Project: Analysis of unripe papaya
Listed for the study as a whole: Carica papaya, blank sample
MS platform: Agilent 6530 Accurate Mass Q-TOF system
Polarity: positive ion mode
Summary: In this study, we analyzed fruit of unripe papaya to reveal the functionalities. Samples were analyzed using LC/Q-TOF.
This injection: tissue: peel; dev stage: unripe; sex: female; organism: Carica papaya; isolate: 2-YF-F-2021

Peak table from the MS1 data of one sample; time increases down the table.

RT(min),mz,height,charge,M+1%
33.73,261.109,2.9e3,-,-
33.73,408.308,1.7e3,-,-
33.73,319.283,1.3e3,-,-
33.75,419.316,2.4e3,-,-
33.75,228.197,1.8e3,-,-
33.75,185.096,1.9e3,-,-
33.77,291.250,1.4e3,-,-
33.78,424.356,1.6e3,-,-
33.79,293.176,1.5e3,-,-
33.80,230.247,2.3e3,-,-
33.80,103.956,2.0e3,-,-
33.81,748.038,1.5e3,-,-
33.81,149.026,1.3e3,-,-
33.82,694.143,1.7e3,-,-
33.83,668.614,1.5e3,-,-
33.83,193.142,1.4e3,-,-
33.85,572.442,1.5e3,-,-
33.86,438.376,1.9e3,-,-
33.87,694.137,1.4e3,-,-
33.88,279.159,1.4e3,-,-
33.88,304.296,1.3e3,-,-
33.89,287.221,2.0e3,-,-
33.89,408.313,2.0e3,-,-
33.90,319.282,1.4e3,-,-
33.90,158.153,1.8e3,-,-
33.90,144.982,1.3e3,-,-
33.91,427.375,1.8e3,-,-
33.92,407.335,1.8e3,-,-
33.93,668.620,1.3e3,-,-
33.93,330.160,1.3e3,-,-
33.93,185.093,2.1e3,-,-
33.94,405.238,2.5e3,-,-
33.95,129.018,2.0e3,-,-
33.95,512.414,1.7e3,-,-
33.95,330.164,1.4e3,-,-
33.95,441.187,2.9e3,-,-
33.95,427.375,1.7e3,-,-
33.95,259.157,1.3e3,-,-
33.95,185.090,3.0e3,-,-
33.95,139.002,1.5e3,-,-
33.95,158.964,1.3e3,-,-
33.96,361.222,2.2e3,-,-
33.96,304.298,1.3e3,-,-
33.97,308.279,1.6e3,-,-
33.97,144.981,1.3e3,-,-
33.97,228.223,2.3e3,-,-
33.97,275.263,1.4e3,-,-
33.99,163.131,1.5e3,-,-
34.00,228.226,2.8e3,-,-
34.00,291.252,1.2e3,-,-
34.02,246.243,1.6e3,-,-
34.02,193.144,1.4e3,-,-
34.02,289.239,1.7e3,-,-
34.02,364.318,1.3e3,-,-
34.03,438.374,1.7e3,-,-
34.03,163.127,1.4e3,-,-
34.04,218.211,1.7e3,-,-
34.04,163.131,1.6e3,-,-
34.06,149.024,1.7e3,-,-
34.06,320.287,1.4e3,-,-
34.06,341.265,1.8e3,-,-
34.06,391.284,1.8e3,-,-
34.07,218.209,1.5e3,-,-
34.07,482.405,1.3e3,-,-
34.07,427.375,1.6e3,-,-
34.07,556.440,1.3e3,-,-
34.08,438.377,1.9e3,-,-
34.08,335.278,1.2e3,-,-
34.09,484.384,3.0e3,-,-
34.09,185.095,2.0e3,-,-
34.09,352.306,2.3e3,-,-
34.10,287.222,2.5e3,-,-
34.10,572.436,2.2e3,-,-
34.10,329.160,1.6e3,-,-
34.10,60.045,2.6e3,-,-
34.12,304.247,2.8e3,-,-
34.12,341.265,1.3e3,-,-
34.12,308.280,1.3e3,-,-
34.13,158.081,1.8e3,-,-
34.14,368.423,1.6e3,-,-
34.14,228.195,2.0e3,-,-
34.15,297.241,1.6e3,-,-
34.15,276.261,1.2e3,-,-
34.15,158.964,1.2e3,-,-
34.15,308.282,1.3e3,-,-
34.17,924.016,2.2e3,-,-
34.17,284.330,1.6e3,-,-
34.18,528.410,2.6e3,-,-
34.21,368.421,1.9e3,-,-
34.21,228.198,1.9e3,-,-
34.21,102.087,1.5e3,-,-
34.21,512.418,1.3e3,-,-
34.22,279.161,1.6e3,-,-
34.22,308.278,1.4e3,-,-
34.24,114.091,1.9e3,-,-
34.25,394.350,1.4e3,-,-
34.26,274.272,1.8e3,-,-
34.26,404.239,1.3e3,-,-
34.26,694.141,2.0e3,-,-
34.27,185.093,2.4e3,-,-
34.28,512.413,1.4e3,-,-
34.29,158.152,1.5e3,-,-
34.29,425.214,1.4e3,-,-
34.29,337.144,3.1e3,-,-
34.29,308.281,1.3e3,-,-
34.33,408.309,2.0e3,-,-
34.33,308.278,1.2e3,-,-
34.34,528.410,2.2e3,-,-
34.34,158.965,1.6e3,-,-
34.37,388.393,1.5e3,-,-
34.38,748.038,1.5e3,-,-
34.39,424.280,1.3e3,-,-
34.39,422.346,1.4e3,-,-
34.39,732.448,1.4e3,-,-
34.39,275.261,1.8e3,-,-
34.39,218.211,1.6e3,-,-
34.40,387.311,1.5e3,-,-
34.40,428.306,1.4e3,-,-
34.40,427.302,2.8e3,-,-
34.41,441.356,1.3e3,-,-
34.41,275.259,1.4e3,-,-
34.42,274.273,1.9e3,-,-
34.42,246.243,1.4e3,-,-
34.43,115.082,1.3e3,-,-
34.43,427.373,2.2e3,-,-
34.44,185.094,2.2e3,-,-
34.44,228.199,2.1e3,-,-
34.46,199.168,1.4e3,-,-
34.47,319.282,1.3e3,-,-
34.47,284.329,1.3e3,-,-
34.48,163.130,1.3e3,-,-
34.51,149.026,1.4e3,-,-
34.51,275.262,1.2e3,-,-
34.51,924.015,2.3e3,-,-
34.53,218.211,1.6e3,-,-
34.53,352.308,1.9e3,-,-
34.54,408.309,1.8e3,-,-
34.54,660.489,1.4e3,-,-
34.54,669.620,2.1e3,1,38
34.54,246.241,1.3e3,-,-
34.55,308.280,1.3e3,-,-
34.56,408.315,1.7e3,-,-
34.56,424.281,1.4e3,-,-
34.57,444.396,1.2e3,-,-
34.57,352.305,2.1e3,-,-
34.57,228.199,2.1e3,-,-
34.58,163.131,1.5e3,-,-
34.59,261.110,2.5e3,-,-
34.59,512.414,1.6e3,-,-
34.59,275.264,1.3e3,-,-
34.59,284.331,1.5e3,-,-
34.59,158.963,1.5e3,-,-
34.60,382.439,1.4e3,-,-
34.64,279.159,1.6e3,-,-
34.64,163.130,1.7e3,-,-
34.65,468.385,1.6e3,-,-
34.65,158.964,1.3e3,-,-
34.65,427.377,1.7e3,-,-
34.65,193.144,1.6e3,-,-
34.67,408.309,2.0e3,-,-
34.68,572.438,2.2e3,-,-
34.68,391.280,1.5e3,-,-
34.68,352.310,2.1e3,-,-
34.69,616.462,2.0e3,-,-
34.69,420.320,1.3e3,-,-
34.70,226.179,1.3e3,-,-
34.71,102.086,1.3e3,-,-
34.71,284.330,1.3e3,-,-
34.72,115.084,1.3e3,-,-
34.73,312.361,2.1e3,-,-
34.73,341.396,1.8e3,-,-
34.74,748.037,1.6e3,-,-
34.75,424.360,1.8e3,-,-
34.76,185.093,2.2e3,-,-
34.76,163.128,1.5e3,-,-
34.77,98.060,2.3e3,-,-
34.77,284.329,1.3e3,-,-
34.77,380.334,1.8e3,-,-
34.79,279.160,1.4e3,-,-
34.80,408.309,2.2e3,-,-
34.80,694.140,1.8e3,-,-
34.81,230.247,2.3e3,-,-
34.81,415.317,1.2e3,-,-
34.81,228.198,2.1e3,-,-
34.82,274.273,1.7e3,-,-
34.82,284.330,1.2e3,-,-
34.83,336.305,1.4e3,-,-
34.83,312.361,2.0e3,-,-
34.83,352.307,2.4e3,-,-
34.84,434.332,2.4e3,-,-
34.84,397.330,1.3e3,-,-
34.84,144.983,1.2e3,-,-
34.85,638.606,1.3e3,-,-
34.85,308.279,1.6e3,-,-
34.85,102.087,1.3e3,-,-
34.86,415.320,2.2e3,-,-
34.87,473.322,2.9e3,-,-
34.87,163.128,1.4e3,-,-
34.88,193.142,1.3e3,-,-
34.89,408.308,1.9e3,-,-
34.90,246.241,1.4e3,-,-
34.90,748.037,1.7e3,-,-
34.90,228.198,1.7e3,-,-
34.91,218.210,1.6e3,-,-
34.92,420.321,1.6e3,-,-
34.93,261.109,2.1e3,-,-
34.93,163.131,1.5e3,-,-
34.93,144.983,1.3e3,-,-
34.93,434.331,1.3e3,-,-
34.94,924.014,2.4e3,-,-
34.95,408.309,1.6e3,-,-
34.96,158.153,1.6e3,-,-
34.97,616.463,2.0e3,-,-
34.97,638.606,1.6e3,-,-
34.98,438.376,1.2e3,-,-
34.98,228.195,1.8e3,-,-
34.98,102.088,1.3e3,-,-
34.98,408.314,1.9e3,-,-
35.00,496.417,1.3e3,-,-
35.01,336.309,1.5e3,-,-
35.03,441.357,1.3e3,-,-
35.03,102.084,1.2e3,-,-
35.03,163.130,1.2e3,-,-
35.05,102.087,1.5e3,-,-
35.07,193.143,1.5e3,-,-
35.07,158.081,1.4e3,-,-
35.07,163.128,1.3e3,-,-
35.08,352.303,2.3e3,-,-
35.09,391.284,1.7e3,-,-
35.09,350.325,1.4e3,-,-
35.09,284.329,1.3e3,-,-
35.10,572.437,2.2e3,-,-
35.11,394.349,1.2e3,-,-
35.11,408.308,1.5e3,-,-
35.11,144.982,1.2e3,-,-
35.12,352.304,2.7e3,-,-
35.13,369.429,1.3e3,-,-
35.15,408.315,1.7e3,-,-
35.15,468.387,1.6e3,-,-
35.15,424.286,1.3e3,-,-
35.15,163.131,1.6e3,-,-
35.15,433.330,1.3e3,-,-
35.15,452.388,1.4e3,-,-
35.15,158.079,1.4e3,-,-
35.15,397.334,1.3e3,-,-
35.16,336.304,1.3e3,-,-
35.17,230.245,1.9e3,-,-
35.17,246.243,1.2e3,-,-
35.17,158.082,1.3e3,-,-
35.19,408.309,1.7e3,-,-
35.19,158.153,1.3e3,-,-
35.20,352.308,1.9e3,-,-
35.20,312.362,1.2e3,-,-
35.21,185.094,1.6e3,-,-
35.22,158.080,1.2e3,-,-
35.24,408.314,1.6e3,-,-
35.24,228.197,1.2e3,-,-
35.25,528.410,2.5e3,-,-
35.25,193.144,1.8e3,-,-
35.25,228.195,1.4e3,-,-
35.25,218.207,1.2e3,-,-
35.26,279.160,1.7e3,-,-
35.26,185.092,1.4e3,-,-
35.27,312.361,1.3e3,-,-
35.28,257.266,1.5e3,-,-
35.28,261.108,1.5e3,-,-
35.28,308.281,1.4e3,-,-
35.30,391.286,1.8e3,-,-
35.30,433.327,1.2e3,-,-
35.32,424.282,1.3e3,-,-
35.33,352.305,2.3e3,-,-
35.33,484.382,2.6e3,-,-
35.33,218.211,1.7e3,-,-
35.34,403.231,2.0e3,-,-
35.34,228.195,1.8e3,-,-
35.34,102.087,1.6e3,-,-
35.34,424.358,1.9e3,-,-
35.34,193.143,1.6e3,-,-
35.35,444.399,1.2e3,-,-
35.37,274.273,1.8e3,-,-
35.37,670.623,1.5e3,-,-
35.37,163.129,1.2e3,-,-
35.37,433.330,1.3e3,-,-
35.37,420.320,2.0e3,-,-
35.38,149.024,1.6e3,-,-
35.38,185.093,1.7e3,-,-
35.38,102.083,1.4e3,-,-
35.39,279.162,1.2e3,-,-
35.39,308.278,1.4e3,-,-
35.40,427.380,1.7e3,-,-
35.42,408.313,1.9e3,-,-
35.44,506.370,1.3e3,-,-
35.44,230.247,1.9e3,-,-
35.44,185.094,1.5e3,-,-
35.45,438.367,1.3e3,-,-
35.46,408.315,2.0e3,-,-
35.48,380.334,1.5e3,-,-
35.48,102.087,1.3e3,-,-
35.48,226.180,1.2e3,-,-
35.49,261.109,1.7e3,-,-
35.49,452.391,1.5e3,-,-
35.49,279.160,1.4e3,-,-
35.49,158.152,1.3e3,-,-
35.52,424.359,1.6e3,-,-
35.54,694.141,2.1e3,-,-
35.54,226.181,1.3e3,-,-
35.56,616.461,1.9e3,-,-
35.56,228.195,1.8e3,-,-
35.56,924.015,2.4e3,-,-
35.56,218.210,2.1e3,-,-
35.56,246.241,1.4e3,-,-
35.57,572.438,2.1e3,-,-
35.58,185.095,1.5e3,-,-
35.58,522.596,1.7e3,-,-
35.60,408.310,1.6e3,-,-
35.62,226.179,1.3e3,-,-
35.64,185.093,1.5e3,-,-
35.65,391.286,1.8e3,-,-
35.65,158.081,1.5e3,-,-
35.65,695.141,1.3e3,-,-
35.66,476.357,1.5e3,-,-
35.66,639.611,1.2e3,-,-
35.67,274.273,1.7e3,-,-
35.69,218.211,1.6e3,-,-
35.70,639.616,1.2e3,-,-
35.71,226.179,1.2e3,-,-
35.72,340.395,1.4e3,-,-
35.72,141.112,1.2e3,-,-
35.73,468.388,1.6e3,-,-
35.73,185.095,1.4e3,-,-
35.74,283.269,1.2e3,-,-
35.75,391.285,2.1e3,-,-
35.75,230.247,1.4e3,-,-
35.76,163.077,2.2e3,-,-
35.77,528.410,2.4e3,-,-
35.77,228.197,1.6e3,-,-
35.78,408.315,2.1e3,-,-
35.78,660.489,1.2e3,-,-
35.78,158.152,1.4e3,-,-
35.78,239.129,2.8e3,-,-
35.79,391.283,1.8e3,-,-
35.81,283.280,1.9e3,-,-
35.81,424.282,1.3e3,-,-
35.82,694.141,2.1e3,-,-
35.83,158.154,1.3e3,-,-
35.84,185.093,1.3e3,-,-
35.85,639.612,1.5e3,-,-
35.85,512.413,1.3e3,-,-
35.87,391.286,2.2e3,-,-
35.87,102.085,1.4e3,-,-
35.88,403.232,2.4e3,-,-
35.89,427.376,2.4e3,1,33
35.89,540.532,1.6e3,-,-
35.89,670.629,1.3e3,-,-
35.89,158.080,1.2e3,-,-
35.90,149.023,1.4e3,-,-
35.91,424.362,1.3e3,-,-
35.91,380.334,1.2e3,-,-
35.93,336.308,1.4e3,-,-
35.93,163.075,2.9e3,-,-
35.93,424.285,1.3e3,-,-
35.95,115.084,1.8e3,-,-
35.96,440.357,2.9e3,-,-
35.96,228.196,1.7e3,-,-
35.97,424.353,1.3e3,-,-
35.97,572.444,1.7e3,-,-
35.97,308.279,1.6e3,-,-
35.98,616.463,1.9e3,-,-
35.98,924.015,2.2e3,-,-
35.98,642.498,1.3e3,-,-
35.99,420.319,2.0e3,-,-
35.99,246.242,1.3e3,-,-
36.00,228.196,1.8e3,-,-
36.00,694.633,1.4e3,-,-
36.00,408.311,1.8e3,-,-
36.00,424.284,1.3e3,-,-
36.00,102.084,1.2e3,-,-
36.00,336.308,1.2e3,-,-
36.01,462.391,1.4e3,-,-
36.01,417.335,1.3e3,-,-
36.01,391.287,1.8e3,-,-
36.01,274.273,1.7e3,-,-
36.01,444.397,1.5e3,-,-
36.02,115.086,1.4e3,-,-
36.02,163.129,1.3e3,-,-
36.03,335.280,1.2e3,-,-
36.04,185.092,1.2e3,-,-
36.04,642.504,1.5e3,-,-
36.04,226.177,1.3e3,-,-
36.05,694.140,2.2e3,-,-
36.05,102.080,1.3e3,-,-
36.05,476.359,1.8e3,-,-
36.05,424.359,1.6e3,-,-
36.05,102.088,1.3e3,-,-
36.06,282.277,1.4e3,-,-
36.06,694.633,1.4e3,-,-
36.08,391.290,1.6e3,-,-
36.08,481.313,1.2e3,-,-
36.08,274.274,2.2e3,-,-
36.08,490.389,1.3e3,-,-
